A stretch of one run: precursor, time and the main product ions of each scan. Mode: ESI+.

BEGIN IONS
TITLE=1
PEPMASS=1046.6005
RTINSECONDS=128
1044.533 100
1044.436 12
1031.527 13
1030.522 19
1028.519 10
1027.529 10
1026.535 23
603.084 13
435.279 17
412.317 13
325.109 17
274.224 11
273.222 22
163.059 15
145.050 28
140.108 32
134.093 11
115.038 15
END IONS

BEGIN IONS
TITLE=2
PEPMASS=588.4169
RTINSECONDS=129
572.388 11
571.383 33
570.377 100
558.019 4
435.268 8
273.223 4
256.216 6
255.210 51
253.192 3
173.132 4
161.135 13
159.119 4
145.103 6
140.105 3
137.114 7
136.112 47
135.098 4
134.096 29
END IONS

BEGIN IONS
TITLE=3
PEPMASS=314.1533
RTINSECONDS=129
194.079 4
178.063 5
177.054 100
177.021 5
151.068 5
149.059 30
147.044 3
146.030 19
145.028 100
135.040 8
121.064 57
121.021 3
118.036 6
117.033 35
103.053 10
93.069 7
91.046 3
89.041 3
END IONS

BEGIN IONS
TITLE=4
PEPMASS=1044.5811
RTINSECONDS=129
1030.517 34
1028.513 22
1027.589 21
1027.509 27
1027.425 21
1026.531 77
604.095 34
603.079 36
412.308 35
410.306 34
273.225 21
255.212 24
253.199 36
163.059 27
145.052 30
140.109 100
136.109 39
127.040 41
END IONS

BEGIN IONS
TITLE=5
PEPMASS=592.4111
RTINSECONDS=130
590.402 6
576.376 5
575.375 14
574.374 37
546.381 5
435.278 25
273.221 17
256.216 17
255.212 100
253.195 10
173.130 5
164.108 6
161.130 17
159.117 7
147.116 14
141.113 5
140.106 60
105.068 5
END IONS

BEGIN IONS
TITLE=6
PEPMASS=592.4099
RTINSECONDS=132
578.406 4
576.388 10
575.380 14
574.380 31
546.379 5
436.279 5
435.275 30
273.222 11
256.215 15
255.210 100
253.199 5
165.089 4
161.133 22
157.101 8
147.117 8
145.100 5
141.112 5
140.107 41
END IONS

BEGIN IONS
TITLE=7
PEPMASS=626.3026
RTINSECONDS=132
624.034 29
623.032 100
622.030 4
559.024 5
542.004 3
541.011 15
540.006 3
479.988 3
478.989 5
477.995 4
331.954 2
END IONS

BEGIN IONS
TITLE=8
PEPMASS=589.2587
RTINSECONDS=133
574.367 13
558.017 3
546.384 4
435.274 9
308.117 4
307.116 23
306.111 100
273.220 5
271.204 4
255.210 39
253.192 12
161.132 14
147.119 7
147.040 5
140.106 26
127.042 4
109.103 4
97.026 4
END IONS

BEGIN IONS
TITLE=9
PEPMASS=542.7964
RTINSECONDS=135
534.768 32
534.262 41
533.766 71
509.142 30
471.204 50
415.339 54
414.334 100
396.326 18
271.210 20
254.195 24
253.193 86
161.132 20
159.115 31
157.098 36
145.048 25
127.040 43
109.067 21
97.028 45
END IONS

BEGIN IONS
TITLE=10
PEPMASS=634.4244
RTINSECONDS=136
617.387 4
616.385 10
576.378 7
575.376 38
574.374 100
556.365 7
546.352 6
545.348 18
433.258 12
272.209 3
271.206 16
254.199 8
253.196 41
163.111 5
157.101 8
149.096 13
147.116 3
131.085 4
END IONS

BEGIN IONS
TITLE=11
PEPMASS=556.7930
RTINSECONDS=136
528.260 6
527.759 18
527.259 54
526.757 100
518.744 5
518.248 12
517.752 11
512.240 5
472.344 5
457.201 6
456.701 19
456.199 41
412.322 8
253.196 15
163.111 9
157.102 9
149.096 14
131.084 5
END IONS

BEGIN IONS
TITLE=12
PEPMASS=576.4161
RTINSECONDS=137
560.385 7
559.382 33
558.379 96
433.258 7
396.326 6
271.206 23
254.199 19
253.195 100
171.117 7
159.117 11
157.101 28
147.117 14
145.101 6
133.100 8
126.127 10
124.112 6
114.090 13
109.100 6
END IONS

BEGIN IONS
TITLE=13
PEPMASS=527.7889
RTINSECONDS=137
519.760 27
519.259 70
518.759 100
479.139 17
461.743 19
456.700 23
456.199 46
446.738 9
415.339 16
414.337 54
253.195 37
159.117 9
157.101 23
147.117 11
145.049 17
127.038 10
126.127 12
124.111 9
END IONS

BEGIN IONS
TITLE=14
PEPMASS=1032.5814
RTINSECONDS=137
1014.524 6
900.493 7
870.483 8
577.393 13
576.389 44
415.340 27
414.337 100
397.330 15
396.326 57
325.114 8
295.104 8
271.206 11
254.199 5
253.196 24
163.060 16
145.049 17
133.049 6
115.038 5
END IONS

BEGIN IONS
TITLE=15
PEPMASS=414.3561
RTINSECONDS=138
397.329 27
396.326 96
272.210 13
271.206 58
254.199 20
253.195 100
211.148 9
197.132 8
175.112 16
171.116 10
159.117 21
157.101 36
147.117 19
145.101 11
133.101 14
126.127 12
121.101 13
114.091 11
END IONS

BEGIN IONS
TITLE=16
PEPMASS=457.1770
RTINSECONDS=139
295.100 6
259.082 7
241.071 12
223.060 6
163.060 17
146.054 6
145.049 100
133.048 17
127.038 75
115.038 52
109.028 18
103.037 5
99.042 5
98.032 3
97.028 49
91.040 3
87.044 4
85.027 40
END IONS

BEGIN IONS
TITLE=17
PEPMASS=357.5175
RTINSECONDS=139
345.047 14
315.037 11
297.029 11
279.038 23
261.028 29
255.036 15
253.194 18
237.028 100
219.018 43
201.008 33
189.006 11
177.010 12
171.118 12
159.115 15
158.998 18
157.101 15
147.116 11
133.101 11
END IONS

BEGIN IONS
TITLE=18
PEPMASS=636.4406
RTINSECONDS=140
619.403 3
618.398 9
578.395 7
577.391 36
576.388 100
559.373 3
558.377 6
548.365 6
547.362 17
436.277 7
435.273 26
273.221 6
256.214 7
255.210 37
163.111 5
161.132 6
149.096 10
131.085 3
END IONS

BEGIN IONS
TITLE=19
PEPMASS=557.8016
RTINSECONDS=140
548.769 5
529.270 5
528.767 21
528.266 56
527.764 100
519.756 6
519.255 13
518.759 10
513.251 6
458.209 9
457.708 28
457.207 60
414.336 6
255.210 7
163.112 6
161.133 10
149.096 10
131.085 4
END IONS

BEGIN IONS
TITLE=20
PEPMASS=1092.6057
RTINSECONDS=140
1074.545 3
1035.544 3
1034.540 18
1033.537 52
1032.533 100
1003.507 3
435.275 2
414.337 3
385.311 3
325.113 3
295.103 3
273.221 7
255.211 7
163.060 8
149.095 4
145.049 6
133.049 2
115.038 2
END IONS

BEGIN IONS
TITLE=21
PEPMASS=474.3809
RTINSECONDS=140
456.348 12
416.344 4
415.339 26
414.336 94
397.321 5
396.327 15
386.314 7
385.310 28
274.226 20
273.221 100
256.214 5
255.211 28
163.112 11
162.132 5
161.132 27
149.096 19
147.117 4
131.085 7
END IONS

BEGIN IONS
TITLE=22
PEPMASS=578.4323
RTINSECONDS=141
576.390 4
562.400 6
561.398 27
560.395 73
436.278 6
435.275 23
273.222 12
256.214 20
255.211 100
173.133 5
162.136 4
161.132 31
159.116 7
147.117 12
145.101 5
126.127 7
124.112 5
114.091 9
END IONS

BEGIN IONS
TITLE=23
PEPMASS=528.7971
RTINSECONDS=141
520.768 25
520.266 66
519.767 100
479.137 16
462.751 17
458.211 13
457.708 42
457.206 89
417.356 22
416.352 69
358.172 18
255.211 31
161.132 42
147.116 11
145.049 16
127.039 9
126.127 10
97.027 9
END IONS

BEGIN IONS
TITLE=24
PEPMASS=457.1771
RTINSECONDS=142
295.102 7
259.080 7
241.071 14
223.061 8
193.048 5
163.060 18
146.053 7
145.049 100
133.049 23
127.039 63
116.042 4
115.038 53
109.028 17
103.038 3
99.044 8
97.028 62
91.039 5
85.027 37
END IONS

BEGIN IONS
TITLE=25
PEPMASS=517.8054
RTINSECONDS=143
435.274 2
418.359 5
417.356 29
416.352 100
398.341 4
273.222 8
256.215 3
255.211 16
163.060 4
161.133 8
147.117 3
145.049 11
133.049 2
127.039 5
115.038 6
114.090 2
97.028 6
85.028 3
END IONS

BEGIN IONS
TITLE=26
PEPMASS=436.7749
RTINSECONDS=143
418.359 5
417.357 28
416.353 100
398.341 6
274.224 2
273.222 12
256.218 2
255.211 11
161.132 8
147.116 3
127.038 2
97.027 4
END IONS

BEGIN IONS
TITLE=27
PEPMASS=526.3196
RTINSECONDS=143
520.767 18
520.267 62
519.768 100
479.138 14
462.751 18
457.709 31
457.207 86
417.357 24
416.353 77
358.172 11
273.221 9
255.211 32
161.132 41
147.116 11
145.050 20
127.038 12
126.127 10
97.028 11
END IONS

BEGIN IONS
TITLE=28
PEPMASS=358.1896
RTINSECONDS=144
279.041 30
273.222 23
261.029 25
255.212 35
243.019 11
237.029 100
219.018 47
201.006 38
189.008 18
177.007 21
173.134 19
162.135 13
161.132 72
158.997 18
147.116 15
145.100 11
107.085 14
98.974 17
END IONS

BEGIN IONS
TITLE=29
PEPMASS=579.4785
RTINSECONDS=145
576.390 4
562.401 5
561.396 22
560.394 58
436.279 7
435.274 20
273.221 14
256.215 20
255.211 100
173.133 5
162.135 4
161.133 31
159.117 7
147.117 11
145.102 6
126.126 7
124.111 5
114.091 10
END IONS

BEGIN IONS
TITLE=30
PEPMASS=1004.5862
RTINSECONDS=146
1002.525 25
987.530 11
986.536 18
842.494 11
579.416 18
578.408 31
435.275 27
417.361 34
416.352 100
398.344 30
295.104 11
273.220 33
256.214 10
255.212 38
211.061 16
133.049 13
115.038 25
97.029 22
END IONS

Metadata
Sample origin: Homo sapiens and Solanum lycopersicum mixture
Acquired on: maXis
Study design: Benchmark dataset of defined mixtures of four extracts (NIST human serum, two human fecal samples, tomato seedling) at different ratios, run in triplicate. Three chromatographic conditions were run on a qTOF to test ordination methods.
This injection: material: mixture of human serum (NIST SRM 1950), human fecal extracts and tomato seedling extract; serum percent: 25; extract: 70/30 methanol/water, SPE Oasis HLB
Study: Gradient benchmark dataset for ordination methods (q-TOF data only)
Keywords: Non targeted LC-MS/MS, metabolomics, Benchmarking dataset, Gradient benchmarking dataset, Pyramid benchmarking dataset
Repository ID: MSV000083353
